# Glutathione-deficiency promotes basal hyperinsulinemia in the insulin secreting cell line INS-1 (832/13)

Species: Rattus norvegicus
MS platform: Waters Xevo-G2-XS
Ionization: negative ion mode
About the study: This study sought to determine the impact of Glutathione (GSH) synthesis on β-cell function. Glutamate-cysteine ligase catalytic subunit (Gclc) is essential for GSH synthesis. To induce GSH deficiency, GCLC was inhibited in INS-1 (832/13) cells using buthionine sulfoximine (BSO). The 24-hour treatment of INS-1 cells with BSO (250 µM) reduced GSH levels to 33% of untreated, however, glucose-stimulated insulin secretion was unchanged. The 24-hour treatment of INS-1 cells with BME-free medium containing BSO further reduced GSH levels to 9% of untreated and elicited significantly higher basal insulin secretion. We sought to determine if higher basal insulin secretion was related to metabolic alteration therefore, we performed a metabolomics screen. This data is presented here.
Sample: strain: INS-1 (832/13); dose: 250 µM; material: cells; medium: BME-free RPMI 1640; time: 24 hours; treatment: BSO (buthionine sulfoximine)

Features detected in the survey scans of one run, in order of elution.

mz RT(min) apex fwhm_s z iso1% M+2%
305.187 0.72 7.6e4 2 - - -
543.282 0.72 6.8e4 1 - - -
761.528 0.72 5.8e4 3 - - -
402.297 0.72 3.6e4 1 - - -
323.219 0.72 3.2e4 1 - - -
319.222 0.72 2.4e4 2 - - -
192.116 0.72 2.3e4 2 - - -
394.331 0.72 2.0e4 2 - - -
433.333 0.72 1.9e4 2 - - -
692.454 0.72 1.7e4 3 - - -
428.315 0.72 1.6e4 1 - - -
705.468 0.72 1.2e4 5 - - -
249.077 0.72 8.4e4 2 - - -
497.165 0.72 7.9e4 1 - - -
447.288 0.72 6.2e4 2 - - -
482.292 0.72 6.0e4 1 - - -
499.316 0.72 5.4e4 1 - - -
263.139 0.72 4.8e4 2 - - -
556.279 0.72 4.0e4 3 - - -
693.469 0.72 3.6e4 2 1 62 -
195.111 0.72 3.5e4 1 - - -
187.132 0.72 3.4e4 2 - - -
177.091 0.72 3.2e4 2 - - -
243.195 0.72 3.1e4 1 - - -
181.993 0.72 2.5e4 3 - - -
207.137 0.72 1.8e4 2 - - -
437.322 0.72 1.3e4 1 - - -
342.263 0.73 6.9e4 2 - - -
978.713 0.73 6.9e4 1 1 53 -
569.432 0.73 6.0e4 1 1 37 -
390.265 0.73 5.9e4 1 - - -
975.693 0.73 5.4e4 1 - - -
315.253 0.73 5.3e4 2 - - -
368.279 0.73 5.2e4 1 - - -
898.649 0.73 5.2e4 2 - - -
356.278 0.73 5.0e4 1 - - -
938.683 0.73 3.3e4 1 1 50 -
406.257 0.73 3.3e4 2 - - -
370.291 0.73 3.0e4 1 - - -
190.085 0.73 2.8e4 1 - - -
434.213 0.73 2.8e4 2 - - -
384.312 0.73 2.8e4 1 - - -
439.339 0.73 2.8e4 2 - - -
936.657 0.73 2.8e4 1 - - -
572.451 0.73 2.6e4 1 - - -
543.418 0.73 2.5e4 1 - - -
528.270 0.73 2.5e4 1 - - -
425.360 0.73 2.4e4 2 - - -
338.270 0.73 2.3e4 1 - - -
411.347 0.73 2.2e4 2 - - -
964.702 0.73 2.1e4 1 - - -
1002.718 0.73 2.0e4 1 - - -
1004.720 0.73 1.7e4 1 - - -
467.406 0.73 1.4e4 3 - - -
911.626 0.73 1.4e4 2 - - -
383.314 0.73 1.4e4 4 - - -
314.239 0.73 1.4e4 2 - - -
998.677 0.73 1.2e4 1 - - -
835.561 0.73 1.2e4 2 - - -
387.191 0.73 1.1e4 1 - - -
880.604 0.73 7.3e4 4 1 48 28
509.286 0.73 7.0e4 3 1 27 -
872.634 0.73 6.0e4 2 1 50 -
922.659 0.73 5.3e4 2 1 80 -
180.065 0.73 3.5e4 2 - - -
904.607 0.73 3.1e4 3 - - -
531.271 0.73 3.1e4 3 1 32 -
849.573 0.73 2.9e4 4 - - -
810.562 0.73 2.4e4 2 - - -
906.625 0.73 2.1e4 4 1 53 -
462.297 0.73 1.9e4 2 - - -
397.330 0.73 1.5e4 4 - - -
507.273 0.73 1.2e4 2 - - -
535.299 0.73 1.1e4 2 - - -
947.658 0.73 1.1e4 2 - - -
537.316 0.73 1.0e4 2 - - -
762.790 0.74 8.1e4 2 - - -
726.515 0.74 7.2e4 3 1 36 -
812.536 0.74 7.0e4 3 1 49 -
722.784 0.74 5.8e4 1 - - -
303.232 0.74 4.7e4 2 1 25 -
808.575 0.74 3.2e4 4 - - -
327.232 0.74 3.1e4 2 - - -
784.584 0.74 2.4e4 4 - - -
708.495 0.74 2.2e4 1 - - -
918.624 0.74 2.0e4 2 - - -
533.286 0.74 2.0e4 2 - - -
685.477 0.74 1.8e4 3 - - -
858.616 0.74 1.7e4 2 - - -
704.458 0.74 1.6e4 3 - - -
511.300 0.74 1.4e4 3 - - -
445.271 0.74 1.3e4 3 - - -
480.311 0.74 1.3e4 3 - - -
766.818 0.74 7.9e4 2 - - -
686.475 0.74 7.9e4 3 1 48 -
697.480 0.74 7.8e4 3 - - -
728.524 0.74 7.4e4 3 1 43 -
890.593 0.74 7.2e4 3 1 55 -
756.551 0.74 6.8e4 3 1 45 -
698.495 0.74 6.5e4 1 - - -
690.505 0.74 6.4e4 3 1 38 -
894.621 0.74 6.0e4 4 1 47 -
710.476 0.74 5.4e4 2 1 57 -
702.506 0.74 5.3e4 3 1 38 -
645.449 0.74 4.8e4 3 1 38 -
790.828 0.74 4.6e4 2 - - -
673.478 0.74 4.3e4 3 1 48 -
696.481 0.74 3.0e4 2 - - -
669.449 0.74 2.4e4 3 - - -
862.567 0.74 1.8e4 4 1 65 -
670.454 0.74 1.7e4 3 - - -
709.486 0.74 1.6e4 3 - - -
738.780 0.74 1.5e4 1 - - -
659.464 0.74 1.4e4 3 - - -
684.458 0.74 1.3e4 2 - - -
417.243 0.74 8.9e3 3 - - -
706.469 0.74 6.9e3 4 - - -
695.464 0.75 4.8e4 4 - - -
660.462 0.75 2.0e4 3 - - -
617.414 0.75 9.9e3 2 - - -
676.485 0.75 8.0e3 3 - - -
683.463 0.75 6.8e3 2 - - -
643.431 0.75 2.1e4 3 - - -
662.477 0.75 1.7e4 3 1 40 -
1062.813 0.76 7.9e3 10 - - -
837.561 0.76 8.7e3 3 - - -
199.168 0.76 7.8e3 8 - - -
129.090 0.77 8.8e3 7 - - -
76.969 0.77 3.5e4 5 - - -
337.205 0.77 7.4e3 3 - - -
242.101 0.77 6.3e3 12 - - -
119.015 0.78 2.4e4 12 - - -
227.201 0.79 2.1e4 6 - - -
312.167 0.79 7.1e3 3 - - -
232.925 0.79 2.4e4 4 - - -
178.982 0.79 5.4e3 18 - - -
257.237 0.79 5.3e3 4 - - -
232.922 0.80 2.4e4 3 - - -
1036.795 0.80 7.2e3 9 - - -
247.039 0.80 6.9e3 4 - - -
143.228 0.82 6.4e4 3 - - -
951.690 0.82 2.2e4 5 - - -
158.060 0.82 1.1e4 8 - - -
340.202 0.82 9.3e3 55 - - -
873.638 0.82 5.9e3 8 - - -
797.532 0.82 1.8e4 8 - - -
1040.827 0.82 6.2e3 21 1 60 -
1012.793 0.82 5.9e3 6 1 74 -
310.208 0.82 5.8e3 3 - - -
256.237 0.83 6.0e4 21 - - -
248.970 0.83 1.5e4 8 - - -
1064.827 0.83 7.6e3 11 1 61 -
1014.813 0.83 6.4e3 19 1 59 -
241.216 0.83 6.3e3 18 - - -
337.234 0.83 7.5e3 3 - - -
171.137 0.84 3.7e4 3 1 10 -
167.978 0.84 1.5e4 8 - - -
847.585 0.84 1.0e4 6 - - -
327.182 0.84 8.8e3 55 - - -
297.152 0.84 1.6e4 17 - - -
255.395 0.84 9.4e3 10 - - -
871.607 0.85 6.4e3 2 - - -
268.095 0.86 6.6e3 3 - - -
1012.796 0.86 5.5e3 18 - - -
819.520 0.86 6.9e4 5 1 48 -
820.524 0.86 3.3e4 3 - - -
821.545 0.86 2.7e4 6 - - -
848.547 0.86 7.6e3 1 - - -
229.038 0.86 5.8e3 5 - - -
232.922 0.87 2.9e4 5 1 14 -
661.517 0.87 5.4e3 5 - - -
311.167 0.87 5.3e4 78 1 17 -
795.539 0.88 3.4e4 3 - - -
256.958 0.88 1.5e4 9 1 19 -
938.685 0.88 7.1e3 4 1 61 -
796.525 0.89 1.4e4 3 - - -
914.685 0.89 6.6e3 8 1 49 -
916.700 0.89 6.1e3 3 1 51 -
148.039 0.89 3.5e4 54 - - -
323.219 0.89 1.3e4 9 1 21 -
698.486 0.90 9.5e3 34 - - -
116.927 0.90 3.4e4 62 - - -
204.122 0.90 6.0e3 8 - - -
237.090 0.92 7.4e3 18 - - -
255.084 0.93 6.2e3 3 - - -
253.214 0.93 5.7e3 4 - - -
282.251 0.93 1.5e4 27 - - -
269.249 0.93 9.3e3 3 - - -
185.011 0.93 7.3e3 16 - - -
225.111 0.94 3.5e4 15 1 14 -
295.263 0.94 1.7e4 13 - - -
349.168 0.94 7.2e3 4 1 26 -
950.686 0.95 5.0e4 4 1 50 -
248.973 0.95 1.6e4 3 - - -
922.654 0.95 1.5e4 4 1 51 -
449.360 0.95 7.3e3 6 1 31 -
928.703 0.95 6.5e4 4 1 46 21
143.382 0.95 5.5e4 3 - - -
926.683 0.95 5.2e4 4 1 39 -
211.094 0.95 3.6e4 6 - - -
952.700 0.95 3.5e4 4 1 44 22
872.638 0.95 2.6e4 4 1 50 -
948.669 0.95 2.3e4 4 1 55 -
143.900 0.95 1.5e4 2 - - -
421.328 0.95 1.2e4 6 1 31 -
898.653 0.96 1.7e4 5 1 53 -
475.301 0.96 9.9e3 3 1 28 -
888.667 0.96 7.5e3 8 1 54 -
337.202 0.96 7.3e3 11 1 30 -
271.225 0.96 7.3e3 5 - - -
848.625 0.96 5.4e3 3 - - -
248.970 0.97 1.5e4 2 - - -
821.573 0.98 1.2e4 31 - - -
269.246 0.98 9.1e3 9 - - -
862.485 0.98 1.2e4 12 1 49 -
886.490 0.98 5.8e3 10 1 46 -
440.194 0.99 4.0e4 4 1 21 7
860.480 0.99 9.2e3 12 1 48 -
888.500 0.99 6.5e3 6 1 48 -
836.480 0.99 1.1e4 5 1 43 -
839.491 0.99 8.1e3 11 - - -
870.614 1.00 7.6e3 36 - - -
256.962 1.01 1.0e4 6 - - -
779.548 1.02 6.4e3 6 - - -
185.117 1.02 5.9e3 28 - - -
823.561 1.04 2.4e4 2 - - -
849.576 1.04 9.6e3 4 - - -
848.556 1.04 5.8e3 7 - - -
250.112 1.05 3.0e4 5 - - -
129.090 1.05 1.7e4 4 - - -
165.054 1.05 1.2e4 13 - - -
822.562 1.05 6.2e3 4 - - -
383.315 1.05 5.8e3 20 - - -
822.570 1.06 6.5e3 26 - - -
580.352 1.06 7.2e3 16 - - -
1014.811 1.06 5.7e3 26 - - -
552.320 1.07 1.5e4 16 1 37 11
269.249 1.08 7.5e3 3 - - -
236.104 1.08 3.4e4 4 - - -
221.153 1.08 2.2e4 4 - - -
107.035 1.08 1.0e4 16 - - -
167.106 1.08 7.5e3 16 - - -
220.146 1.08 7.5e3 4 - - -
894.612 1.08 5.7e3 2 - - -
593.170 1.09 1.5e4 11 1 28 14
779.553 1.09 6.5e3 14 - - -
135.048 1.10 3.4e4 16 - - -
229.038 1.10 5.4e3 6 - - -
140.984 1.10 1.3e4 42 - - -
810.463 1.12 1.6e4 12 1 47 91
838.489 1.13 1.8e4 11 - - -
686.476 1.13 5.6e3 15 - - -
248.970 1.13 1.5e4 4 - - -
836.480 1.13 1.0e4 6 - - -
378.084 1.14 6.7e3 14 - - -
309.171 1.15 5.7e3 20 - - -
855.595 1.15 9.4e3 20 - - -
356.048 1.16 7.0e4 16 1 17 9
248.973 1.17 1.5e4 5 - - -
724.515 1.17 8.3e3 13 - - -
402.052 1.17 5.3e3 19 1 27 -
194.012 1.17 5.1e4 12 1 7 5
398.095 1.17 2.6e4 18 1 22 -
746.519 1.17 2.5e4 3 - - -
434.025 1.17 2.3e4 17 - - -
635.127 1.18 5.9e3 15 - - -
334.055 1.18 9.2e3 17 - - -
812.545 1.18 8.6e3 13 - - -
332.058 1.19 2.5e4 16 - - -
345.154 1.19 2.0e4 12 1 17 -
269.249 1.19 6.4e3 4 - - -
412.165 1.20 9.9e3 5 - - -
874.653 1.20 9.5e3 8 1 46 -
847.614 1.20 8.3e3 18 - - -
237.090 1.20 7.2e3 35 - - -
435.025 1.20 5.5e3 18 - - -
115.074 1.20 4.4e4 3 1 7 -
369.300 1.20 8.8e3 23 - - -
173.117 1.20 6.1e3 22 - - -
129.054 1.23 1.3e4 10 - - -
171.101 1.24 4.8e4 15 - - -
124.971 1.24 5.7e3 54 - - -
297.152 1.24 1.5e4 61 - - -
697.480 1.24 8.9e3 18 - - -
557.296 1.25 2.5e4 7 1 27 13
269.246 1.25 6.1e3 10 - - -
293.177 1.26 8.7e3 50 - - -
232.925 1.27 3.7e4 2 - - -
801.558 1.30 7.9e3 14 - - -
115.032 1.30 7.0e3 7 - - -
256.958 1.31 2.1e4 7 - - -
181.024 1.31 6.6e3 32 - - -
248.973 1.32 1.5e4 7 - - -
79.956 1.32 8.3e3 63 - - -
269.249 1.32 6.1e3 7 - - -
779.553 1.32 5.9e3 25 - - -
851.572 1.32 5.5e3 6 - - -
529.265 1.32 5.4e3 7 1 30 -
523.319 1.32 1.0e4 5 1 33 17
686.476 1.32 6.8e3 47 - - -
232.922 1.33 4.5e4 12 - - -
690.506 1.33 1.8e4 39 - - -
248.076 1.34 6.7e3 2 - - -
222.079 1.35 1.2e4 7 1 14 15
691.510 1.35 6.5e3 43 - - -
248.079 1.36 6.1e3 2 - - -
503.349 1.38 1.6e4 6 1 27 -
145.085 1.38 5.4e3 28 - - -
501.335 1.39 1.6e4 6 1 30 -
354.050 1.40 7.1e3 13 - - -
315.253 1.40 5.7e3 7 - - -
248.079 1.41 5.5e3 13 2 38 -
353.046 1.43 3.6e4 11 - - -
138.056 1.43 7.2e4 8 1 7 -
248.970 1.43 1.6e4 9 - - -
108.044 1.43 1.1e4 8 - - -
136.039 1.43 9.3e3 5 - - -
751.528 1.43 9.2e3 5 - - -
269.249 1.43 5.7e3 2 - - -
892.599 1.46 6.0e3 2 - - -
475.318 1.46 3.5e4 6 1 27 9
473.302 1.46 6.6e3 8 1 28 -
269.246 1.47 5.7e3 3 - - -
234.920 1.48 5.3e3 16 - - -
256.958 1.48 2.1e4 8 - - -
855.590 1.48 6.7e3 1 - - -
235.118 1.50 2.8e4 8 - - -
136.006 1.51 2.5e4 7 - - -
163.018 1.51 1.4e4 8 - - -
269.249 1.52 5.6e3 4 - - -
282.251 1.52 7.2e3 4 - - -
772.535 1.55 8.2e3 3 - - -
823.566 1.55 8.0e3 4 - - -
849.579 1.55 6.0e3 3 - - -
341.084 1.55 1.1e4 15 - - -
165.056 1.56 2.7e4 3 - - -
337.235 1.58 8.5e3 61 1 33 -
157.086 1.59 2.4e4 8 - - -
552.322 1.59 8.7e3 8 - - -
181.024 1.59 6.4e3 70 - - -
333.207 1.60 2.4e4 4 1 21 -
398.095 1.60 2.4e4 8 1 22 -
593.169 1.60 6.3e3 5 - - -
760.504 1.60 5.6e3 3 - - -
332.058 1.60 2.6e4 6 1 15 35
183.101 1.60 6.7e3 6 - - -
355.285 1.60 5.9e3 20 - - -
356.048 1.61 7.5e4 6 1 17 9
342.087 1.61 5.2e4 6 1 14 -
248.973 1.61 1.6e4 11 - - -
264.157 1.61 1.3e4 8 - - -
187.132 1.61 8.9e3 6 - - -
378.084 1.61 8.0e3 6 - - -
107.035 1.61 7.1e3 8 - - -
434.026 1.61 3.6e4 6 1 22 13
243.179 1.61 3.5e4 7 1 10 -
256.237 1.61 3.5e4 29 - - -
719.484 1.61 7.2e3 9 - - -
242.334 1.61 6.6e3 3 - - -
292.060 1.62 1.9e4 30 - - -
282.251 1.62 7.7e3 16 - - -
227.201 1.62 5.3e3 10 - - -
341.269 1.62 3.3e4 7 1 20 -
265.149 1.62 1.0e4 4 1 17 -
363.250 1.62 7.3e3 13 - - -
402.053 1.62 5.7e3 8 - - -
335.164 1.63 6.8e3 19 - - -
851.565 1.63 5.6e3 20 - - -
269.246 1.63 6.1e3 2 - - -
292.891 1.64 1.3e4 11 - - -
256.958 1.64 3.8e4 6 1 16 -
214.913 1.64 2.5e4 12 1 14 11
254.905 1.65 1.7e4 14 1 15 -
233.923 1.65 1.4e4 12 - - -
234.923 1.65 1.1e4 11 - - -
314.927 1.65 9.9e3 12 - - -
211.096 1.65 9.5e3 8 - - -
269.249 1.65 5.6e3 3 - - -
724.509 1.65 5.3e3 22 - - -
697.485 1.67 5.4e3 2 - - -
221.031 1.67 5.3e3 14 - - -
838.562 1.71 6.7e3 27 - - -
247.119 1.72 1.3e4 28 - - -
821.584 1.72 5.6e3 6 - - -
902.590 1.73 7.2e3 26 - - -
217.109 1.73 5.7e3 19 - - -
235.118 1.75 4.9e4 8 1 12 -
122.071 1.75 9.4e3 27 - - -
121.028 1.75 8.0e4 26 - - -
207.124 1.75 1.0e4 28 - - -
301.107 1.76 9.9e3 19 1 16 -
864.578 1.77 6.9e3 7 - - -
232.925 1.78 4.8e4 2 - - -
159.102 1.78 6.9e3 16 - - -
902.601 1.78 6.5e3 5 - - -
906.622 1.78 7.1e3 18 - - -
235.118 1.79 4.3e4 8 - - -
814.558 1.79 7.3e3 20 - - -
739.508 1.81 8.4e3 21 - - -
234.923 1.85 5.9e3 7 - - -
